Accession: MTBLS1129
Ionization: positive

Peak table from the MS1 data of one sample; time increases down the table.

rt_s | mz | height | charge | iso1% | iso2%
637 | 378.209 | 6.7e3 | - | - | -
637 | 485.741 | 6.7e3 | - | - | -
637 | 926.494 | 5.7e3 | - | - | -
637 | 265.900 | 4.6e3 | - | - | -
637 | 479.722 | 4.3e3 | - | - | -
637 | 300.891 | 4.2e3 | - | - | -
637 | 629.550 | 3.3e3 | - | - | -
637 | 228.895 | 3.0e3 | - | - | -
637 | 859.504 | 2.6e3 | - | - | -
637 | 379.251 | 1.5e4 | - | - | -
637 | 406.749 | 1.4e4 | - | - | -
637 | 420.764 | 1.3e4 | - | - | -
637 | 419.756 | 7.4e3 | 2 | 65 | -
637 | 231.898 | 6.7e3 | - | - | -
637 | 481.226 | 5.4e3 | 2 | 57 | -
637 | 421.773 | 5.2e3 | - | - | -
637 | 417.845 | 4.0e3 | - | - | -
637 | 432.766 | 3.9e3 | - | - | -
637 | 466.218 | 3.7e3 | 2 | 78 | -
637 | 217.107 | 3.7e3 | - | - | -
637 | 463.268 | 3.5e3 | - | - | -
637 | 432.281 | 3.1e3 | - | - | -
637 | 493.733 | 2.8e3 | - | - | -
638 | 369.350 | 1.4e4 | - | - | -
638 | 167.984 | 7.4e3 | - | - | -
638 | 225.908 | 7.1e3 | - | - | -
638 | 135.992 | 6.9e3 | - | - | -
638 | 363.788 | 6.0e3 | - | - | -
638 | 480.720 | 5.3e3 | - | - | -
638 | 408.788 | 5.2e3 | - | - | -
638 | 376.821 | 4.0e3 | - | - | -
638 | 264.873 | 3.1e3 | - | - | -
638 | 886.532 | 3.0e3 | - | - | -
638 | 977.431 | 2.7e3 | - | - | -
638 | 490.220 | 2.2e3 | - | - | -
638 | 246.864 | 1.1e4 | - | - | -
638 | 953.424 | 7.0e3 | - | - | -
638 | 279.859 | 6.9e3 | - | - | -
638 | 155.974 | 6.7e3 | - | - | -
638 | 945.401 | 5.1e3 | - | - | -
638 | 156.988 | 5.0e3 | - | - | -
638 | 286.892 | 4.4e3 | - | - | -
638 | 285.892 | 4.4e3 | - | - | -
638 | 213.887 | 3.7e3 | - | - | -
638 | 296.860 | 3.6e3 | - | - | -
638 | 300.896 | 3.5e3 | - | - | -
638 | 527.847 | 3.1e3 | - | - | -
638 | 238.943 | 3.1e3 | - | - | -
638 | 951.424 | 2.9e3 | - | - | -
638 | 94.965 | 2.8e3 | - | - | -
638 | 467.714 | 2.8e3 | - | - | -
638 | 150.995 | 2.7e3 | - | - | -
638 | 197.915 | 2.4e3 | - | - | -
638 | 104.957 | 2.0e3 | - | - | -
638 | 277.856 | 1.5e4 | - | - | -
638 | 247.167 | 1.5e4 | - | - | -
638 | 124.956 | 1.5e4 | - | - | -
638 | 126.969 | 1.3e4 | - | - | -
638 | 261.888 | 1.2e4 | - | - | -
638 | 133.925 | 1.2e4 | - | - | -
638 | 303.884 | 9.4e3 | - | - | -
638 | 91.504 | 7.8e3 | - | - | -
638 | 99.511 | 6.7e3 | - | - | -
638 | 231.901 | 6.6e3 | - | - | -
638 | 165.112 | 6.2e3 | - | - | -
638 | 108.961 | 5.5e3 | - | - | -
638 | 294.861 | 4.6e3 | - | - | -
638 | 304.888 | 3.8e3 | - | - | -
638 | 359.817 | 3.5e3 | - | - | -
638 | 295.867 | 3.4e3 | - | - | -
638 | 201.976 | 3.3e3 | - | - | -
638 | 280.887 | 3.2e3 | - | - | -
638 | 541.869 | 2.3e3 | - | - | -
638 | 220.862 | 2.2e3 | - | - | -
639 | 486.822 | 6.9e3 | 1 | 32 | -
639 | 163.097 | 6.6e3 | - | - | -
639 | 149.081 | 4.4e3 | - | - | -
639 | 243.922 | 4.3e3 | - | - | -
639 | 195.991 | 4.1e3 | - | - | -
639 | 117.957 | 3.8e3 | - | - | -
639 | 252.971 | 3.7e3 | - | - | -
639 | 100.509 | 3.6e3 | - | - | -
639 | 127.456 | 3.4e3 | - | - | -
639 | 147.970 | 2.5e3 | - | - | -
639 | 125.082 | 8.7e3 | - | - | -
639 | 278.894 | 8.3e3 | - | - | -
639 | 127.967 | 8.2e3 | - | - | -
639 | 136.461 | 6.5e3 | - | - | -
639 | 99.513 | 6.4e3 | - | - | -
639 | 149.955 | 6.3e3 | - | - | -
639 | 90.008 | 6.0e3 | - | - | -
639 | 156.985 | 5.6e3 | - | - | -
639 | 272.919 | 5.6e3 | - | - | -
639 | 263.882 | 4.3e3 | - | - | -
639 | 184.985 | 4.1e3 | - | - | -
639 | 72.937 | 3.4e3 | - | - | -
639 | 304.893 | 3.4e3 | - | - | -
639 | 500.840 | 3.2e3 | 1 | 39 | -
639 | 339.902 | 2.3e3 | - | - | -
639 | 69.993 | 2.3e3 | - | - | -
